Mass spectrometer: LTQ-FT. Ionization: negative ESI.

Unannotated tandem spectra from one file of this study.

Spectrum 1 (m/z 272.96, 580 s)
(114.99,48)
(158.91,999)
(229.01,238)

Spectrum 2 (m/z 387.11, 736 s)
(341.11,999)

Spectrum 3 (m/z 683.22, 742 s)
(341.15,999)

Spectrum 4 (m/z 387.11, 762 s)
(341.14,999)

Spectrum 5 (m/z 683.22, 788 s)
(341.21,999)

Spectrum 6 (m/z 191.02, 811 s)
(110.88,999)
(172.90,212)

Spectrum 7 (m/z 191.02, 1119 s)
(110.89,999)
(128.98,23)
(172.99,201)

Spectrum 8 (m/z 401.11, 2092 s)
(193.10,296)
(355.19,999)

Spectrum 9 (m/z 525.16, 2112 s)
(167.13,71)
(181.13,45)
(195.25,48)
(315.31,92)
(363.10,999)
(400.79,25)
(434.99,28)
(479.05,37)
(489.26,46)
(507.01,30)

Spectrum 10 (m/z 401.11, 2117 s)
(193.12,264)
(355.10,999)

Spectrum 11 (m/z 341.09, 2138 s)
(135.07,78)
(179.00,999)

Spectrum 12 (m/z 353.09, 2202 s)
(173.04,151)
(174.06,96)
(179.00,85)
(180.03,170)
(191.04,999)
(192.10,739)

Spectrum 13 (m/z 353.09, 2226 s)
(173.01,28)
(179.03,49)
(191.03,999)

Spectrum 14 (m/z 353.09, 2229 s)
(173.04,31)
(179.09,53)
(180.09,49)
(191.04,999)
(192.11,863)

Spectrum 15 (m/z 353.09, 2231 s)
(173.04,30)
(174.12,22)
(179.04,50)
(180.02,71)
(191.03,999)
(192.03,832)

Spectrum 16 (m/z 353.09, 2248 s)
(179.12,41)
(191.02,999)

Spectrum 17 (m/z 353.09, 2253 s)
(179.04,31)
(180.09,44)
(191.04,999)
(192.03,759)

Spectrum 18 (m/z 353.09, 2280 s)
(179.02,32)
(180.07,56)
(191.04,999)
(192.06,791)

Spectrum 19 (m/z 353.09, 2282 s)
(179.07,26)
(180.03,48)
(191.04,999)
(192.05,762)

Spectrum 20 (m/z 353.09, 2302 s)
(179.07,38)
(191.03,999)

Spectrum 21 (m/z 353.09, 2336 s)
(180.01,38)
(191.03,999)
(192.06,802)

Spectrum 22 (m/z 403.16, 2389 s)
(197.11,158)
(241.07,999)

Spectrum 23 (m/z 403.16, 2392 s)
(197.18,166)
(241.11,999)

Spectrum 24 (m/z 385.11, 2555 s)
(249.08,91)
(267.08,999)

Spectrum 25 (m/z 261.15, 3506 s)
(243.14,999)
(245.16,24)

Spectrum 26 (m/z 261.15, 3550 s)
(243.14,999)
(245.27,22)

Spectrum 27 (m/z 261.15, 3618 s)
(243.15,999)
(245.16,36)

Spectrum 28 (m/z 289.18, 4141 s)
(271.17,999)
(273.11,33)

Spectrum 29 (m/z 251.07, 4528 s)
(181.19,8)
(207.13,61)
(208.16,23)
(209.16,39)
(221.96,13)
(223.18,48)
(224.09,7)
(233.32,13)
(251.08,999)

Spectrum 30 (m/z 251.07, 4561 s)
(193.25,10)
(207.29,39)
(208.01,18)
(209.16,20)
(222.15,18)
(223.10,33)
(224.18,12)
(233.13,15)
(251.08,999)

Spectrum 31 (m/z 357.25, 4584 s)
(214.88,29)
(263.16,30)
(271.21,57)
(285.47,55)
(311.04,30)
(313.08,30)
(315.26,33)
(323.37,99)
(339.25,999)
(341.26,250)

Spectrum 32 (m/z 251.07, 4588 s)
(101.10,10)
(180.18,13)
(204.90,11)
(207.23,66)
(208.07,19)
(208.89,16)
(222.14,10)
(223.18,33)
(233.10,21)
(251.07,999)

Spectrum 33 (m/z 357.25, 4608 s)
(231.16,21)
(242.91,21)
(269.32,27)
(285.40,37)
(299.35,28)
(311.12,46)
(321.35,36)
(323.27,107)
(339.25,999)
(341.28,126)

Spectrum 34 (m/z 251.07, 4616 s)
(178.90,5)
(182.95,9)
(207.20,28)
(208.10,23)
(209.19,40)
(222.16,16)
(223.23,50)
(224.14,10)
(233.12,16)
(251.08,999)

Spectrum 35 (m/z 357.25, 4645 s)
(171.25,24)
(255.19,24)
(271.18,55)
(285.35,54)
(295.50,26)
(297.29,22)
(311.10,46)
(323.33,113)
(339.25,999)
(341.37,214)

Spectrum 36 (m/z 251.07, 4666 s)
(122.93,9)
(179.18,11)
(195.02,21)
(205.68,12)
(207.05,65)
(207.91,13)
(209.21,29)
(223.12,59)
(233.11,37)
(251.08,999)

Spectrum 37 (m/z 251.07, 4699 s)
(173.90,11)
(183.19,9)
(191.04,9)
(195.10,10)
(207.16,63)
(209.13,35)
(222.11,47)
(223.03,34)
(233.14,53)
(251.07,999)

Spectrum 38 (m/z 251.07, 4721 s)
(100.77,19)
(149.12,9)
(179.19,10)
(206.01,9)
(207.08,26)
(208.25,23)
(222.10,17)
(223.06,39)
(233.14,38)
(251.07,999)

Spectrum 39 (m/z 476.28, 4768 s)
(214.12,27)
(279.28,999)

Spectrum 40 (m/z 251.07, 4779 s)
(148.95,21)
(191.73,21)
(193.13,20)
(207.18,28)
(208.06,25)
(209.22,58)
(221.97,19)
(223.01,43)
(233.14,35)
(251.06,999)

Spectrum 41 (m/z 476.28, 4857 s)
(214.13,24)
(279.23,999)

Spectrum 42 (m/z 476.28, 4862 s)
(196.08,29)
(279.27,999)

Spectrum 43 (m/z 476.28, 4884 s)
(279.22,999)

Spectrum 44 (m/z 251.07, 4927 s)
(177.39,20)
(180.29,17)
(183.06,36)
(195.35,18)
(207.03,56)
(207.98,58)
(209.17,37)
(223.10,56)
(233.24,43)
(251.06,999)

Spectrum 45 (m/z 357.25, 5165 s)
(213.10,29)
(257.24,48)
(271.27,42)
(283.29,31)
(285.22,86)
(299.25,52)
(301.45,31)
(323.34,127)
(339.26,999)
(341.25,212)

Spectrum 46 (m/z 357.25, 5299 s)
(215.16,29)
(229.32,46)
(243.18,34)
(263.17,31)
(271.28,68)
(285.38,79)
(299.32,47)
(323.33,70)
(339.25,999)
(341.35,164)

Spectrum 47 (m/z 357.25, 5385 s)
(187.02,51)
(201.20,42)
(257.22,52)
(271.10,67)
(285.20,95)
(297.20,41)
(299.29,101)
(323.34,61)
(339.24,999)
(341.27,256)

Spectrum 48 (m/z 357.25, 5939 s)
(171.15,31)
(187.14,26)
(263.20,32)
(271.14,45)
(285.20,54)
(297.36,41)
(299.29,37)
(323.46,49)
(339.25,999)
(341.29,188)
